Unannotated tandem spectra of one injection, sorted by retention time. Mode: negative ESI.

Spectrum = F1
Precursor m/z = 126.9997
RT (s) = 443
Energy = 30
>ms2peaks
'105.231' '999'
'70.155' '899'

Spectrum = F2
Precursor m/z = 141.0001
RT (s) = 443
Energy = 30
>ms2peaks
'109.637' '999'
'82.522' '954'
'95.760' '951'
'107.588' '895'
'87.497' '890'
'128.755' '884'

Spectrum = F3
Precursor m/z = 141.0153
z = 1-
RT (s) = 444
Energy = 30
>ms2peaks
'70.896' '999'
'107.027' '860'

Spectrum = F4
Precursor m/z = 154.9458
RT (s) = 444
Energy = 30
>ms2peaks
'154.946' '999'
'72.992' '73'
'80.377' '13'
'95.640' '13'

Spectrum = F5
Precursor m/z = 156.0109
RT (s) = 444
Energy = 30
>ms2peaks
'156.011' '999'
'92.049' '509'
'79.979' '29'

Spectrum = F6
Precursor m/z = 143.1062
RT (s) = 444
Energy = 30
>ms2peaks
'143.107' '999'
'100.268' '438'

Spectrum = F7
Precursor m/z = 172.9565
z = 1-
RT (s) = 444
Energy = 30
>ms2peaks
'154.946' '999'
'172.956' '205'

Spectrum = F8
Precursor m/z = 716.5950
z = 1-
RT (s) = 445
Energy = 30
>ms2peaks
'680.617' '999'
'383.353' '226'
'716.593' '167'
'337.346' '106'
'200.904' '74'
'426.395' '48'
'396.228' '48'
'415.025' '44'
'75.053' '40'

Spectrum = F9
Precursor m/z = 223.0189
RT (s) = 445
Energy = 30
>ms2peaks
'141.015' '999'
'203.103' '42'

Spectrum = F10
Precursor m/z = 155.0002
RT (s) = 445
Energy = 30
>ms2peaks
'72.991' '999'
'79.585' '196'

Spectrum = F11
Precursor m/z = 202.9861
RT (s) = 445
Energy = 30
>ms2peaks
'174.991' '999'
'160.975' '442'
'202.986' '421'
'160.890' '37'
'162.056' '35'

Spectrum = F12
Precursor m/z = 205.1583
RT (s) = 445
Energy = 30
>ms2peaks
'205.159' '999'
'203.102' '24'
'184.943' '15'

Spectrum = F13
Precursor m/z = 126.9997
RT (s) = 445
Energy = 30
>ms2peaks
'114.218' '999'
'81.551' '876'
'106.607' '819'

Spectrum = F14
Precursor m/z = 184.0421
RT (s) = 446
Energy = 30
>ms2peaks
'184.042' '999'
'166.031' '95'
'76.968' '54'
'182.026' '28'
'94.979' '21'

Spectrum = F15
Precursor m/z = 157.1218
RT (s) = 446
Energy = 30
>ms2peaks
'157.122' '999'
'113.925' '764'
'98.937' '185'
'75.007' '121'
'93.052' '113'
'89.023' '32'
'92.049' '26'
'106.140' '26'

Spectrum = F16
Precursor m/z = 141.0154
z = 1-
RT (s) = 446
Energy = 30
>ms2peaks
'70.614' '999'

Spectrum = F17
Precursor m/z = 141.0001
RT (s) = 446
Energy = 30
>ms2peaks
'108.396' '999'
'91.038' '981'
'90.720' '733'
'90.947' '715'
'76.591' '714'
'87.911' '678'

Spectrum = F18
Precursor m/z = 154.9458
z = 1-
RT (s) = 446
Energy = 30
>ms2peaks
'154.946' '999'
'72.991' '79'
'70.042' '13'

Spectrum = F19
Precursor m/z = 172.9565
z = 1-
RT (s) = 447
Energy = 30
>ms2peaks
'154.946' '999'
'172.956' '204'

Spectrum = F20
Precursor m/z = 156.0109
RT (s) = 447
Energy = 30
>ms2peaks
'156.011' '999'
'92.049' '467'
'79.980' '32'
'78.972' '16'

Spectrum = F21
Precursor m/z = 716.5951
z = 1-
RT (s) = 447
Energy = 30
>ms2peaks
'680.618' '999'
'383.353' '164'
'337.344' '105'
'201.254' '101'
'433.161' '66'
'174.034' '61'

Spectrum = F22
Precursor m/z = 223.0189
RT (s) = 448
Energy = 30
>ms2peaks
'141.015' '999'
'201.272' '33'
'141.052' '31'

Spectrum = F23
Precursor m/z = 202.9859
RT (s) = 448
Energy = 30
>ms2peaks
'174.991' '999'
'160.976' '395'
'202.986' '371'

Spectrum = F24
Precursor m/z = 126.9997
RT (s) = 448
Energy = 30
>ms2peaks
'91.165' '999'

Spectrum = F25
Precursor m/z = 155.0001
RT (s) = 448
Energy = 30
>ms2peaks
'72.991' '999'
'78.650' '179'

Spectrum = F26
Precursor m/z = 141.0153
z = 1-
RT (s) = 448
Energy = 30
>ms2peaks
'98.325' '999'
'126.880' '948'

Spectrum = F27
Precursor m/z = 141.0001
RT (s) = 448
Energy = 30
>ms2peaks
'106.145' '999'
'75.546' '898'
'114.910' '880'
'122.453' '859'
'74.251' '835'

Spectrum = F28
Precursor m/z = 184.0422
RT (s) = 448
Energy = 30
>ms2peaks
'184.042' '999'
'166.031' '95'
'76.968' '77'
'86.121' '21'
'94.979' '17'
'166.086' '16'

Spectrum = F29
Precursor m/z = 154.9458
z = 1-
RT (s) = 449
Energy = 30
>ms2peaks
'154.946' '999'
'72.991' '84'
'73.028' '16'

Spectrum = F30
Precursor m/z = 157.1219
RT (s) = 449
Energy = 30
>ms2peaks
'157.122' '999'
'113.925' '780'
'98.938' '193'
'75.007' '106'
'93.052' '98'
'89.023' '52'
'121.893' '28'
'113.095' '26'
'106.120' '24'

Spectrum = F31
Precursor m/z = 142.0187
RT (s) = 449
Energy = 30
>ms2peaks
'86.940' '999'
'117.146' '949'
'133.169' '883'

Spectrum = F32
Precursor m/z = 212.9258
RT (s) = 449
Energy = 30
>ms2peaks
'149.115' '999'
'147.099' '496'
'93.052' '210'
'142.003' '208'
'92.049' '189'
'141.000' '176'
'136.042' '145'
'157.014' '131'
'156.011' '118'
'137.046' '94'
'148.112' '69'

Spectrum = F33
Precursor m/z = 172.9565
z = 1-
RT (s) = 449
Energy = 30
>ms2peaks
'154.946' '999'
'172.956' '188'

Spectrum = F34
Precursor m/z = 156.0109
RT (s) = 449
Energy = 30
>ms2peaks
'156.011' '999'
'92.049' '506'
'78.972' '37'
'79.980' '32'

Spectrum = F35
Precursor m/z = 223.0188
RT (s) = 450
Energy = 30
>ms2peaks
'141.015' '999'
'201.685' '38'
'141.052' '35'

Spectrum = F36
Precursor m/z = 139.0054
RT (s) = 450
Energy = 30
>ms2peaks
'96.959' '999'
'139.006' '307'
'128.176' '45'
'96.826' '44'
'98.590' '40'
'119.932' '37'

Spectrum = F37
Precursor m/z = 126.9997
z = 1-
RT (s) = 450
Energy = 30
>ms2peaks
'108.076' '999'
'74.400' '928'
'82.505' '890'

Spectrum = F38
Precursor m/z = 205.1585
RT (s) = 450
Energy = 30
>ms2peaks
'205.158' '999'
'162.891' '16'

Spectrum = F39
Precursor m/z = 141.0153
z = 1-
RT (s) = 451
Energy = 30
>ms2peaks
'78.280' '999'
'75.228' '965'
'97.416' '914'
'82.829' '894'
'85.318' '856'

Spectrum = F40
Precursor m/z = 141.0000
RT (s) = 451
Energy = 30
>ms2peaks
'110.527' '999'
'83.709' '807'

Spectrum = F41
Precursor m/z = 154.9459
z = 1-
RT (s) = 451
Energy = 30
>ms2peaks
'154.946' '999'
'72.991' '66'
'73.028' '17'
'124.935' '14'

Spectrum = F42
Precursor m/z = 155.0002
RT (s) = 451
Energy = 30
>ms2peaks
'72.991' '999'
'106.557' '218'
'71.657' '183'

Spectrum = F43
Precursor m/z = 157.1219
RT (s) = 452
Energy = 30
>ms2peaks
'157.122' '999'
'113.925' '987'
'98.937' '219'
'75.007' '116'
'93.052' '67'
'113.096' '39'
'139.075' '34'
'143.893' '31'

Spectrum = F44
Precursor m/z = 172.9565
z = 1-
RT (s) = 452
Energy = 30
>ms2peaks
'154.946' '999'
'172.956' '206'

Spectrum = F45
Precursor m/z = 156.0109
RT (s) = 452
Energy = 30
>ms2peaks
'156.011' '999'
'92.049' '455'
'78.972' '29'
'79.979' '29'

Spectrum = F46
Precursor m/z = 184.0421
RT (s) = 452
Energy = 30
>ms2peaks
'184.042' '999'
'166.031' '101'
'76.968' '66'
'94.979' '32'
'164.016' '16'
'182.025' '14'

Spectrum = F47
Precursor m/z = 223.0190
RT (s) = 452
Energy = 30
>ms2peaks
'141.015' '999'
'99.004' '41'
'141.052' '35'

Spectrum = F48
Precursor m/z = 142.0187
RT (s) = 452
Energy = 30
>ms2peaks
'112.979' '999'
'138.550' '972'

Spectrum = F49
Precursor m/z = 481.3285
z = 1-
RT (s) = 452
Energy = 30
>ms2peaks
'114.387' '999'
'91.046' '928'
'79.019' '921'
'189.541' '886'
'251.067' '882'
'73.565' '855'
'100.446' '828'
'250.667' '802'

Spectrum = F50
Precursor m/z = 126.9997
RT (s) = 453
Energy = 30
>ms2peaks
'110.390' '999'
'109.721' '963'
'90.357' '951'

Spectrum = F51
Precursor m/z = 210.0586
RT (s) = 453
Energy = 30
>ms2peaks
'210.058' '999'
'141.000' '512'
'156.011' '124'
'175.795' '51'
'78.960' '50'

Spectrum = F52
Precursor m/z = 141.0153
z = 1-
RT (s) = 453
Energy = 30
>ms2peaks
'85.873' '999'
'79.435' '989'
'129.230' '967'
'75.107' '944'
'80.769' '914'
'85.517' '905'
'70.596' '824'

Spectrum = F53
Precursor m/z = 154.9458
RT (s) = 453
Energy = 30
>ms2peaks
'154.946' '999'
'72.991' '92'
'73.028' '16'
'92.049' '16'

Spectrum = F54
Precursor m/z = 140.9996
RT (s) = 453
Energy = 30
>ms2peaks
'75.561' '999'
'104.552' '954'
'85.315' '940'

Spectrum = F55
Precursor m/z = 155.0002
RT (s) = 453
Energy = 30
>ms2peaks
'72.991' '999'
'94.991' '225'
'110.434' '219'
'71.181' '196'

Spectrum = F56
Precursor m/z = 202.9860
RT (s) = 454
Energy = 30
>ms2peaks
'174.991' '999'
'160.975' '610'
'202.986' '496'
'132.981' '81'
'160.890' '50'

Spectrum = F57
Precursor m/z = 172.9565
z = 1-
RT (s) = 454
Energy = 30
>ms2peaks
'154.946' '999'
'172.956' '196'

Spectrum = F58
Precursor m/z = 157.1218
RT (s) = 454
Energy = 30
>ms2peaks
'157.122' '999'
'113.925' '892'
'98.938' '238'
'75.007' '166'
'93.053' '89'
'113.096' '63'
'89.023' '38'
'71.093' '28'

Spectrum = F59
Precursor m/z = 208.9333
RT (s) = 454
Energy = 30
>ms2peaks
'127.000' '999'
'141.015' '125'
'203.100' '91'
'99.005' '86'
'72.974' '75'

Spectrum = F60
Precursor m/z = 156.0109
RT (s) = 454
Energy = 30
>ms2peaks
'156.011' '999'
'92.049' '473'
'79.979' '32'
'78.972' '31'

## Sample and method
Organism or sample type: Homo sapiens
Acquired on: Thermo Q Exactive Plus Orbitrap
Time: time point 7
Material: jejunum lumen supernatant
Method: CSH, negative mode
Sample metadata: factor: Time point 7
Data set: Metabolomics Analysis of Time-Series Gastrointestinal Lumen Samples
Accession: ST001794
